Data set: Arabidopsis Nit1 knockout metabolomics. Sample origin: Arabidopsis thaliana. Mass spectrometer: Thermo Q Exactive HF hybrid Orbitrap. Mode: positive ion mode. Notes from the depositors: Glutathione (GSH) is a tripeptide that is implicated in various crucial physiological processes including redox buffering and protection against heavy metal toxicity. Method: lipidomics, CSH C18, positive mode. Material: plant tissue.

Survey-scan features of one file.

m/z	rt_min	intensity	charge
765.4560	3.40	1.6e6	1
840.5403	3.41	8.2e5	1
760.5007	3.41	6.6e5	1
565.4051	3.41	4.8e5	-
815.5637	3.41	4.6e5	-
746.4987	3.41	4.4e5	1
681.4942	3.41	4.3e5	2
830.5105	3.42	1.1e6	1
846.5144	3.42	7.6e5	1
659.4826	3.42	5.8e5	2
776.5090	3.42	5.1e5	1
835.4653	3.42	3.6e5	-
829.4867	3.42	3.2e5	-
214.0803	3.42	1.3e6	-
851.4703	3.42	5.5e5	1
678.4947	3.43	1.2e6	1
582.4070	3.43	8.3e5	-
637.4680	3.43	7.9e5	1
411.7865	3.43	5.4e5	2
307.2424	3.44	3.3e6	1
587.4671	3.44	2.7e6	1
797.5530	3.44	1.9e6	-
788.5449	3.44	1.9e6	-
605.4789	3.44	1.6e6	1
875.6314	3.44	1.5e6	1
730.4673	3.44	1.5e6	1
767.5305	3.44	1.2e6	1
128.0621	3.44	1.1e6	-
141.0700	3.44	8.4e5	-
135.1169	3.44	7.7e5	-
349.2532	3.44	6.3e5	-
627.4036	3.44	5.9e5	-
615.4584	3.44	5.7e5	-
285.2213	3.44	5.7e5	-
165.0702	3.44	5.7e5	-
228.1052	3.44	5.1e5	-
157.1013	3.44	5.1e5	-
142.0778	3.44	4.8e5	-
308.2077	3.44	4.7e5	-
129.0700	3.44	4.4e5	-
159.1170	3.44	4.4e5	-
487.3579	3.44	4.1e5	-
138.3553	3.44	4.1e5	-
201.1639	3.44	4.0e5	-
363.2688	3.44	3.9e5	-
403.2997	3.44	3.4e5	-
209.1327	3.44	3.4e5	-
495.3621	3.44	3.4e5	-
345.2581	3.45	3.2e6	1
137.8570	3.45	3.2e6	-
549.4108	3.45	2.8e6	1
167.0340	3.45	2.0e6	-
138.1044	3.45	2.0e6	-
429.3159	3.45	1.9e6	1
627.4780	3.45	1.5e6	1
175.1483	3.45	1.4e6	-
138.1078	3.45	1.4e6	-
121.0286	3.45	1.3e6	-
471.3628	3.45	1.2e6	1
214.1021	3.45	1.2e6	-
1119.8557	3.45	1.2e6	1
489.3742	3.45	1.0e6	-
261.1488	3.45	1.0e6	-
209.0810	3.45	9.6e5	-
411.3051	3.45	8.5e5	-
145.1013	3.45	7.6e5	-
191.0705	3.45	7.4e5	-
333.2581	3.45	7.4e5	-
321.2580	3.45	7.3e5	-
551.6599	3.45	6.1e5	-
219.1745	3.45	5.6e5	-
133.1013	3.45	5.5e5	-
193.1589	3.45	5.3e5	-
595.4159	3.45	4.8e5	-
492.4049	3.45	2.3e6	1
464.3741	3.45	7.6e5	-
876.1341	3.46	2.5e6	1
435.3220	3.46	1.2e6	1
792.5196	3.46	7.5e5	-
593.9443	3.46	6.6e5	-
1159.8458	3.46	5.1e5	1
767.4718	3.47	6.9e5	-
571.9318	3.47	5.2e5	-
953.5812	3.47	4.9e5	-
787.4971	3.47	4.7e5	-
416.3739	3.47	2.6e6	-
813.5131	3.47	9.2e5	-
884.4650	3.47	5.0e5	-
725.4958	3.47	3.5e5	-
770.5339	3.48	3.7e6	1
458.4208	3.48	1.6e6	-
200.0740	3.48	7.0e5	-
424.7944	3.48	5.1e5	2
861.4805	3.49	4.0e6	1
782.5414	3.49	3.5e6	1
798.5647	3.49	3.3e6	1
762.5169	3.49	2.1e6	1
848.5815	3.49	1.8e6	1
822.5660	3.49	1.3e6	1
214.1273	3.49	1.1e6	-
